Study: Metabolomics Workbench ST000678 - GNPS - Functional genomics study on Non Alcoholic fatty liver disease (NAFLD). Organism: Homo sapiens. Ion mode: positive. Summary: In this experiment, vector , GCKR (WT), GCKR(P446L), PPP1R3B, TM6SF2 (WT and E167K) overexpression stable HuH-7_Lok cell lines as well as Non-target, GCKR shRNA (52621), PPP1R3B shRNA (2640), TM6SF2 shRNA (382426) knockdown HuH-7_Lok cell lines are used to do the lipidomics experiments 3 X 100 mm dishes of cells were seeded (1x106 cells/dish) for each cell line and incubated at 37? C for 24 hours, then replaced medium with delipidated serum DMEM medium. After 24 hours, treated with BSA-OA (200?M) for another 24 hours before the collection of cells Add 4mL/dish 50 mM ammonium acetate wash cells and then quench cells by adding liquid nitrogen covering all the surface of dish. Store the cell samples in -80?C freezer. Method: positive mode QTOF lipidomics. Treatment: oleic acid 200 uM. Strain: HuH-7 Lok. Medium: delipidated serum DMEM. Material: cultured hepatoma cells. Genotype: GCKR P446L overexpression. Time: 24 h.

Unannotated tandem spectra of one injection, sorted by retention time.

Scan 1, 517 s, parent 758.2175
     Ion m/z          int
     758.221          999
     503.106          109
     429.087           78
     415.039           42
     355.069           40
     341.017           66
     281.049          154
     221.083           31
     207.031           16
     184.072           37

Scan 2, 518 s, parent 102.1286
     Ion m/z          int
     102.128          999
      84.082           15
      74.097           29
      72.083           14
      60.083          273
      60.047          553
      58.068           47
      57.073           20

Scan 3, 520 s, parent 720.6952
     Ion m/z          int
     720.691          999
     703.610          128
     685.602          131
     423.363           33
     421.358           47
     420.351           42
     341.292           40
     340.292           44
     339.288           31
      59.062           61

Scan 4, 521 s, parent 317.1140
     Ion m/z          int
     317.116          999
     299.272           58
     264.235           72
     256.962          289
      86.095           41
      59.064           26
      55.059            8

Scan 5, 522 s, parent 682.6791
     Ion m/z          int
     682.671          999
     665.583          302
     665.460          944
     647.588          848
     619.618           85
     609.391          181
     553.337          109
     465.391           97
     383.323          122
     340.292           72

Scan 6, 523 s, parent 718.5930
     Ion m/z          int
     701.607          745
     683.596          999
     445.369           35
     421.370           26
     419.352          451
     391.321           31
     367.323           36
     345.313          107
     339.289          464
     313.273           38

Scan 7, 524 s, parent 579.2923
     Ion m/z          int
     579.290          169
     301.141          999

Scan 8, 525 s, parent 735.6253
     Ion m/z          int
     735.630          999
     723.608           32
     723.577           32
     718.665           31
     618.617           29
     618.589           44
     185.075           43
     184.072          281
      88.114           47
      59.063          229

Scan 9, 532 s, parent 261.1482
     Ion m/z          int
     244.148          222
     201.073          302
     201.058          478
     160.003          269
     159.031          307
     158.994          336
     141.007          379
     139.999          168
      99.976          195
      98.976          999

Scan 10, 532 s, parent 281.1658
     Ion m/z          int
     281.165          245
     207.092          177
     206.089           89
     205.086           28
     151.028          999
     150.027          832
     149.023          615
     123.033           35
     122.032           36
     121.029           35

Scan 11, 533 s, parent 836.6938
     Ion m/z          int
     819.701          226
     801.692          891
     591.497          211
     575.501          477
     565.479          244
     549.486          943
     547.471          999
     537.445          277
     521.453          148
     519.438          275

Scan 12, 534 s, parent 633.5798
     Ion m/z          int
     631.617           41
     615.624          452
     603.623          101
     369.390           31
     283.281          128
     282.279          165
     265.272          791
     264.268          999
     253.272           64
     252.268           89

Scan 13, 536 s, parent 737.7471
     Ion m/z          int
     737.749          999
     720.651           10
     720.517           60
     702.572           24
     650.645           67
     632.629          189
     282.281            9
     264.267           25
      88.113          245
      59.062           10

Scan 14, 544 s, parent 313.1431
     Ion m/z          int
     313.148          414
     239.067           45
     205.085          353
     149.024          999
     102.091           21
      91.055          816

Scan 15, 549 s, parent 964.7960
     Ion m/z          int
     946.809          128
     929.756          999
     686.641          601
     686.435          438
     685.436          261
     647.496          140
     603.526           94
     601.525          231
     573.474          125
     339.287           91

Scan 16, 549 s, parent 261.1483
     Ion m/z          int
     201.060          252
     159.998          225
     159.034          269
     158.997          584
     141.003          444
     140.962          127
     140.005          126
     140.000          268
      99.980          249
      98.977          999

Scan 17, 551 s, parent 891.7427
     Ion m/z          int
     874.752          120
     856.744          999
     838.735           88
     604.536          133
     602.518          289
     601.515          133
     576.503          301
     575.499          161
     574.488          303
     573.482          170

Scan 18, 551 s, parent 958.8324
     Ion m/z          int
     940.710           27
     923.768           51
     680.620          999
     680.477           21
     663.442           97
     603.523           30
     301.141          233
      88.113           31

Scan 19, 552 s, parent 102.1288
     Ion m/z          int
     102.129          999
      84.084           16
      74.100           40
      60.084          253
      60.048          755
      58.068           61
      57.075           16

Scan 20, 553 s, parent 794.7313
     Ion m/z          int
     734.552          690
     696.586          202
     653.545          809
     577.517          245
     551.498          438
     542.497          237
     523.465          777
     184.071          207
     132.137          564
      88.113          999

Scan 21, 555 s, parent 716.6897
     Ion m/z          int
     716.687          999
     714.444            6
     699.620           10
     699.588           26
     699.458            7
     681.580            6
     601.511           31
     575.501           54
     369.361            9
      59.064          143

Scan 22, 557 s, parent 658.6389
     Ion m/z          int
     658.642          431
     640.627          999
     360.352          143

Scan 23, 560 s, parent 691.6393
     Ion m/z          int
     413.266          999
     409.382           40
     383.330           31
     301.141          325

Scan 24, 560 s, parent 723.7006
     Ion m/z          int
     706.638           61
     688.631          999
     452.418           81
     451.415           48
     424.386          114
     423.381           87
     340.292           67
     339.289           79
     312.260           30
     311.258           40

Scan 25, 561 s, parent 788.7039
     Ion m/z          int
     771.644          302
     573.487          439
     547.471          722
     545.453          999
     519.438          783
     518.427          143
     517.423          857
     491.409          768
     489.390          196
     184.073          473

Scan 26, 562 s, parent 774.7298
     Ion m/z          int
     774.730          999
     757.665           34
     756.719          411
     739.651           37
     540.533           89
     522.522          539
     519.440           31
     505.424          106
     504.511           34
     264.267           34

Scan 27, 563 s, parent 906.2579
     Ion m/z          int
     906.257          999
     871.759           20
     603.529           19
     589.520           17
     503.102           16
     429.086          177
     355.068          114
     341.018           50
     281.051           37
     221.084           30

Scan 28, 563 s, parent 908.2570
     Ion m/z          int
     908.255          999
     577.516           26
     431.087           56
     430.089           42
     429.088           67
     357.069           32
     356.072           26
     355.068           51
     341.019           22
     281.048           21

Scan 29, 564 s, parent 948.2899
     Ion m/z          int
     948.283          999
     930.825            9
     888.591            7
     665.511            8
     602.514            6
      59.063           34

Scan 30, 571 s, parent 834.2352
     Ion m/z          int
     834.235          999
     577.519           41
     575.505           73
     549.485          109
     547.470           80
     430.104           30
     357.064           72
     356.071           53
     355.070           84
      88.114           38

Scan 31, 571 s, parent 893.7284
     Ion m/z          int
     876.770          239
     858.760          499
     604.536          999
     603.532          461
     594.510          221
     593.504          222
     592.499          106
     578.519          156
     576.505          692
     575.500          376

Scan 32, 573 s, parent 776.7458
     Ion m/z          int
     758.734          512
     545.456          176
     535.470           93
     533.454          161
     522.520          277
     521.455          287
     507.440          999
     505.421          274
     477.392          102
     264.266          113

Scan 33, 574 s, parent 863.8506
     Ion m/z          int
     863.850          130
     604.536          999
     603.532          386
     578.515           50
     577.513           41
     576.508           30
     564.469          362
     563.459          213
     550.487           46
     225.183           34

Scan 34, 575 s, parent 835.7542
     Ion m/z          int
     818.749          689
     576.504           98
     550.489          999
     549.485          489
     536.491          325
     535.488          334
     534.487           89
     522.462          237
     521.457          116
      88.113          166

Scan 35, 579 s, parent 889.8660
     Ion m/z          int
     889.863          999
     872.739          241
     630.553          143
     604.534          289
     603.530          169
     590.483          179
     589.480          125
     578.516          177
     550.495          148
      88.113          109

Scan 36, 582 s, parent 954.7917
     Ion m/z          int
     954.797          999
     937.786           47
     919.752          110
     796.645           23
     655.506          177
     637.494           55
     631.543           20
     603.532           99
     601.512           20
     339.293           27

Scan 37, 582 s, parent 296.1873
     Ion m/z          int
     279.160          155
     205.086          132
     149.024          999
     121.030           40

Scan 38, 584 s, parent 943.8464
     Ion m/z          int
     926.780          659
     908.775          922
     656.570          284
     644.529          700
     643.527          334
     628.533          348
     620.531          999
     619.523          543
     604.532          516
     592.501          290

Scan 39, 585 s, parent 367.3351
     Ion m/z          int
     367.337          328
     322.309           31
     145.102           26
      89.117          378
      88.114          999

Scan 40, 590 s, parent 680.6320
     Ion m/z          int
     680.636          204
     663.450          999
     607.388          307
     551.326          210
     495.262          188
     439.200           32
     409.377          127
     259.243           29

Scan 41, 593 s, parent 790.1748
     Ion m/z          int
     649.509          117
     605.559          263
     605.531          249
     549.496          138
     547.479          276
     545.478          145
     523.468          127
     521.450          999
     519.447          194
     495.439          116

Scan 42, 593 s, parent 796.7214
     Ion m/z          int
     796.718          999
     553.498           41
     552.491           61
     551.492           68
     550.484           66
     525.467           82
     524.466          105
     523.460          100
     522.454           61
     497.442           51

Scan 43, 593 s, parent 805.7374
     Ion m/z          int
     787.767           89
     560.467          141
     550.489          308
     549.487          142
     546.460          154
     536.474          999
     535.471          493
     534.459          261
     533.454          137
     506.426          139

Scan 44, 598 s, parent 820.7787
     Ion m/z          int
     577.508          517
     576.506          385
     575.497          444
     551.493          999
     550.490          902
     549.481          788
     548.474          451
     547.467          298
     521.448          499
     520.443          423

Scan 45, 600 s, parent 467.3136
     Ion m/z          int
     467.314          999
     449.299          141
     283.231           45
     271.245           51
     237.102           55
     217.195           52
     217.087           29
     197.078          391
     147.119           40
     109.102           28

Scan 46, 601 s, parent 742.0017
     Ion m/z          int
     742.006          999
     706.693           16
     659.929          100
     601.530            6
     577.850          270
     576.844            8
     523.470           10
     468.401            7
     328.300            9

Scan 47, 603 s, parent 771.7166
     Ion m/z          int
     771.715          999
     554.511           92
     553.507           93
     552.504           47
     526.480          176
     525.479          209
     524.471          100
     498.447          182
     497.446          201
     496.443          125

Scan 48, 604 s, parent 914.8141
     Ion m/z          int
     914.805          999
     911.890            8
     897.751           52
     879.737           17
     629.549            8
     615.493           41
     605.554            9
     603.530          126
     601.515           44
      88.114          198

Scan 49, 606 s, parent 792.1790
     Ion m/z          int
     606.547          168
     575.515          150
     549.477          160
     547.475          209
     547.451          200
     523.468          999
     521.477          234
     521.447          195
     519.444          298
     493.413          266

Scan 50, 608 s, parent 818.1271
     Ion m/z          int
     575.504          144
     573.497          151
     573.479           63
     549.482          999
     547.475          313
     545.481           49
     545.449          172
     521.465           96
     519.440          222
     495.434          117

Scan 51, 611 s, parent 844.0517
     Ion m/z          int
     601.508          110
     577.531           87
     577.506           80
     575.504          999
     573.484          300
     571.468           96
     547.466          105
     545.459          291
     543.433           86
     521.456          148

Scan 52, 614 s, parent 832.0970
     Ion m/z          int
     577.517          449
     563.503          999
     561.491          415
     549.503          379
     547.477          363
     533.471          307
     533.454          478
     503.107          590
     355.079          481
     355.065          791

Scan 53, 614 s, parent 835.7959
     Ion m/z          int
     590.520          302
     576.504          602
     575.501          300
     564.504          936
     563.501          511
     562.489          343
     550.489          487
     549.486          264
     536.473          999
     535.469          660

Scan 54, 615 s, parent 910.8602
     Ion m/z          int
     893.755          999
     892.842          394
     641.549          339
     639.531          320
     613.517          582
     611.501          796
     601.518          936
     589.516          651
     587.501          979
     575.501          419

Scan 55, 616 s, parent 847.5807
     Ion m/z          int
     830.729          100
     578.519          999
     577.516          713
     576.505          170
     574.489          454
     573.486          262
     548.473          507
     547.470          336
     524.475          170
     523.470          107

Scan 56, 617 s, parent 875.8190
     Ion m/z          int
     858.749          231
     606.541          886
     605.538          999
     604.534          643
     603.528          208
     576.497          637
     575.493          690
     574.488          358
     551.492          248
     550.490          166

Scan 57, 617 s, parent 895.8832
     Ion m/z          int
     827.694          231
     627.529          999
     606.554          323
     605.541          234
     597.485          317
     578.513          203
     573.483          984
     551.498          679
     550.499          273
      88.113          684

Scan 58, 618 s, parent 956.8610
     Ion m/z          int
     956.853          999
     657.569            7
     649.517           18
     629.539            7
     628.531            8
     604.536           10
     603.535           26
     550.497            6
     102.128          269
      88.113           50

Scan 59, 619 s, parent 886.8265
     Ion m/z          int
     869.758          349
     627.531          120
     615.532          397
     603.532          387
     601.517          547
     589.516          763
     587.501          999
     575.502          327
     563.501          365
     561.486          173

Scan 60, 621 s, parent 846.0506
     Ion m/z          int
     811.729          187
     603.556          129
     603.529          402
     577.514          999
     576.535          137
     575.507          648
     573.487          716
     549.518          226
     549.482          340
     547.472          962

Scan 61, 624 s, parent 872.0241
     Ion m/z          int
     855.733           69
     603.532          999
     602.517           61
     601.512          129
     575.502          160
     573.485          568
     549.487          201
     548.474           36
     547.469           52
     339.289           39

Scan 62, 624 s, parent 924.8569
     Ion m/z          int
     907.771          595
     655.563          476
     627.532          535
     625.516          692
     603.531          650
     601.516          999
     577.517          289
     575.501          256
     573.486          229
     339.289          230

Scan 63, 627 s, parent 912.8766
     Ion m/z          int
     895.773          392
     877.763           79
     627.533          285
     615.534          100
     613.518          733
     603.533          999
     591.531          126
     589.518          984
     339.290          177
     289.253           72

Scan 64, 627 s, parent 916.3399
     Ion m/z          int
     916.339          999
     897.880           16
     633.638           34
     632.635           13
     614.893           13
     613.889          136
     612.883          419
     611.878          432
     610.876           35

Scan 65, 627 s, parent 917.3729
     Ion m/z          int
     614.895           50
     613.890          591
     612.885          999
     611.876           88

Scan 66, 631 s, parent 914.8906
     Ion m/z          int
     897.790          300
     629.550          264
     627.537           68
     617.549          134
     615.533          999
     603.534          625
     601.518           84
     591.534          161
     589.519          298
     563.502           84

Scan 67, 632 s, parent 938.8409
     Ion m/z          int
     921.786          402
     920.882           70
     639.533          526
     629.544          100
     627.536           66
     615.534          547
     603.533          999
     601.517           73
     591.534          149
     589.520          152

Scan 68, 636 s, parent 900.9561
     Ion m/z          int
     883.772          217
     631.566           60
     629.546          136
     627.531          203
     603.533          776
     601.518          999
     577.518          749
     575.499          144
     339.287           93
     289.252           48

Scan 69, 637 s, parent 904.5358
     Ion m/z          int
     887.796          179
     631.557           93
     630.553           91
     605.539          666
     604.536          999
     603.532          597
     579.525           99
     578.522          124
     577.516           63
     265.253           42

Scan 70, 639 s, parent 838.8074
     Ion m/z          int
     593.550           47
     579.532          194
     565.518          999
     551.502          556
     537.486          241

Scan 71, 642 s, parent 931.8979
     Ion m/z          int
     914.813          544
     658.572          197
     657.569          209
     632.557          869
     631.555          999
     630.550          554
     606.542          462
     605.539          626
     604.535          400
     579.523          278

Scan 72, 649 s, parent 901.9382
     Ion m/z          int
     884.778          127
     628.540           65
     604.536          373
     603.534          999
     602.520          483
     601.518          224
     578.524          263
     577.524          180
     576.509           51
     339.291           59

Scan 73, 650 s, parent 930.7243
     Ion m/z          int
     913.819          390
     659.597          129
     657.579          200
     633.589           94
     631.563          999
     629.549          231
     605.541          403
     603.532          728
     577.518          190
     575.504          101

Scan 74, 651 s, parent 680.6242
     Ion m/z          int
     680.626          505
     663.603           74
     663.449          625
     607.390          172
     551.330          131
     495.261          108
     383.365          153
     381.350          275
     369.351          999
     299.275           49

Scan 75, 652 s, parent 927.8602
     Ion m/z          int
     910.794          260
     630.556           62
     629.547           91
     628.537          575
     627.532          268
     604.535          999
     603.532          633
     340.292           51
     339.289          108
     289.253           63

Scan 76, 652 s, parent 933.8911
     Ion m/z          int
     916.828          225
     634.574          841
     633.571          999
     632.566          681
     631.557          362
     608.558          224
     607.553          314
     606.545          522
     605.540          546
     604.535          317

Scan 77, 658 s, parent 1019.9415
     Ion m/z          int
    1019.950          999
    1008.880           21
     991.878           38
     961.846           19
     961.806           26
     937.825           88
     737.694           54
     709.612           45
     603.536           25
     369.350          430

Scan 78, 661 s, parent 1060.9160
     Ion m/z          int
    1060.922          999
    1043.886          122
     761.633          101
     735.625           35
     733.612           11
     709.614           15
     655.566           12
     631.558           10
     629.549           32
     603.534           26

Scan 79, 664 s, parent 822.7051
     Ion m/z          int
     805.682          109
     577.518          286
     576.495           22
     551.493          139
     549.485          434
     523.470          311
     522.468           26
     369.350          999
     175.149           21
     161.134           23

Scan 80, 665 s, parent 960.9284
     Ion m/z          int
     943.854          238
     689.633          282
     688.630          209
     661.600          999
     660.597          869
     659.592          370
     633.572          236
     632.567          198
     605.539          451
     604.536          457

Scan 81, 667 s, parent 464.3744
     Ion m/z          int
     447.127          131
     431.068           52
     411.277          101
     403.994           50
     343.019           46
     171.137           49
     101.110           25
      88.110           70
      74.098          999

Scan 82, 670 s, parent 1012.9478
     Ion m/z          int
     995.887          786
     713.631          570
     712.629          349
     689.632          999
     688.629          892
     687.623          313
     661.597          212
     660.594          188
     629.538          247
     628.535          257

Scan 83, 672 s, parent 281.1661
     Ion m/z          int
     281.165          227
     207.092          184
     206.087           70
     205.083           41
     151.028          999
     150.026          785
     149.023          598
     123.033           34
     122.032           23
     121.027           35

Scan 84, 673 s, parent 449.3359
     Ion m/z          int
     449.338          999
     366.194           27
     320.214           17
     171.150           12
     102.128           33
      59.063          436

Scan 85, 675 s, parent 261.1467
     Ion m/z          int
     201.049          322
     160.039          215
     158.993          322
     141.009          269
     140.008          335
      99.980          170
      98.985          282
      98.974          999
      88.116          160
      55.056          168

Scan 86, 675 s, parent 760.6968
     Ion m/z          int
     760.690          311
     743.687           51
     383.367          226
     369.351          626
     184.072          999

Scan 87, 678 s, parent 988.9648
     Ion m/z          int
     971.889          206
     717.663          254
     716.660          180
     689.632          999
     688.629          869
     687.626          307
     605.539          468
     604.536          530
     603.533          222
     576.505          188

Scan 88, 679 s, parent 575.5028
     Ion m/z          int
     575.502          999
     573.698           11
     280.162          153
     279.160          133
     206.090           40
     205.086           61
     150.026           36
     149.024          115
     135.118           12
     121.100           16

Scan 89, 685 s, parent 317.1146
     Ion m/z          int
     317.115          999
     300.258           42
     299.152          126
     282.133           41
     256.968          162
     256.951           39
     102.130           16

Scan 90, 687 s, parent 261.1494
     Ion m/z          int
     200.943          528
     160.987          473
     160.038          471
     159.999          648
     158.994          528
     142.035          444
     139.996          330
     119.093          305
      99.983          373
      98.974          999

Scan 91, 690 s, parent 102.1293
     Ion m/z          int
     102.129          999
      74.099           69
      72.084           17
      60.084          313
      60.047          528
      58.068           84
      57.073           22

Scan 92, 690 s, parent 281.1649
     Ion m/z          int
     281.165          249
     207.092          161
     206.087           79
     205.086           43
     151.028          999
     150.026          819
     149.023          497
     123.033           40
     122.032           35
     121.028           43

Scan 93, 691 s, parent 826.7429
     Ion m/z          int
     826.733          814
     809.705          110
     441.366           24
     369.348          999

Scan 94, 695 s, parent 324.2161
     Ion m/z          int
     324.219          999
     307.259           67
     307.161           50
     282.166           53
     279.162          399
     223.111          104
     205.085          169
     181.097           43
     149.025          387
     139.013           45

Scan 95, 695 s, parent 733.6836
     Ion m/z          int
     733.683          999
     607.561           19
     579.517           22
     445.398           23
     369.354          129
     367.338           59
     301.286           17
     287.281           13
     259.245           14
     184.074           54

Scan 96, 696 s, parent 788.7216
     Ion m/z          int
     788.718          827
     771.711           80
     729.645          116
     647.499           89
     603.543          212
     383.366          435
     369.351          654
     301.291           63
     185.078           82
     184.074          999

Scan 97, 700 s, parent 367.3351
     Ion m/z          int
     367.337          127
     322.311           26
      89.116          345
      88.113          999

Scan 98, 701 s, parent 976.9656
     Ion m/z          int
     717.672          195
     705.676           95
     703.657          676
     691.654          115
     689.645          285
     677.641          999
     675.627          118
     591.533          282
     577.517          636
     563.502          316

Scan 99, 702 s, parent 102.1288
     Ion m/z          int
     102.128          999
      84.084           17
      74.099           57
      72.082           22
      61.068           11
      60.084          314
      60.047          509
      58.068          112
      57.073           23
      53.007           11

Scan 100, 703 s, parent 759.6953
     Ion m/z          int
     759.701          999
     647.572           20
     483.402           28
     471.410           17
     391.348           18
     369.348           94
     367.351           23
     367.331           92
     255.213           15
     184.072          108

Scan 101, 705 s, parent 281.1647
     Ion m/z          int
     281.164          249
     207.091          179
     206.087           85
     205.084           26
     151.028          999
     150.026          820
     149.023          566
     123.033           23
     122.031           31
     121.029           35

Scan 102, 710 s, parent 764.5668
     Ion m/z          int
     764.569          999
     747.697           71
     623.502           59
     579.540           44
     383.366          397
     381.352          262
     369.352          687
     301.294           47
     299.271           58
     102.127          102

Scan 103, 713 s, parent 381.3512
     Ion m/z          int
     381.353          386
     311.273           48
     299.274           68
     191.179           32
     189.163           29
     135.115           23
     119.085           25
     103.132          379
     102.128          999
      60.083           47

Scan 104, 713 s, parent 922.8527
     Ion m/z          int
     922.852          947
     649.588          472
     623.570          999
     621.562           27
     369.350           26
     367.337           35

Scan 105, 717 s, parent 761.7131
     Ion m/z          int
     761.710          999
     759.149           13
     635.577           12
     553.498           11
     473.432           41
     369.350          122
     367.337           43
     287.269           14
     185.076           41
     184.073          252

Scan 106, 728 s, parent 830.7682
     Ion m/z          int
     830.767          999
     813.752           49
     369.351          877
     243.218           30

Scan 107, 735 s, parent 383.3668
     Ion m/z          int
     383.364          999
     313.289           61
     301.289          125
     301.141          600
     287.273           29
     271.241           18
     229.195           18
     189.163           25
     175.148           24
     149.132           18

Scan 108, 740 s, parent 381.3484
     Ion m/z          int
     381.350          283
     311.273           24
     299.272           40
     103.131          401
     102.128          999
      60.084           31
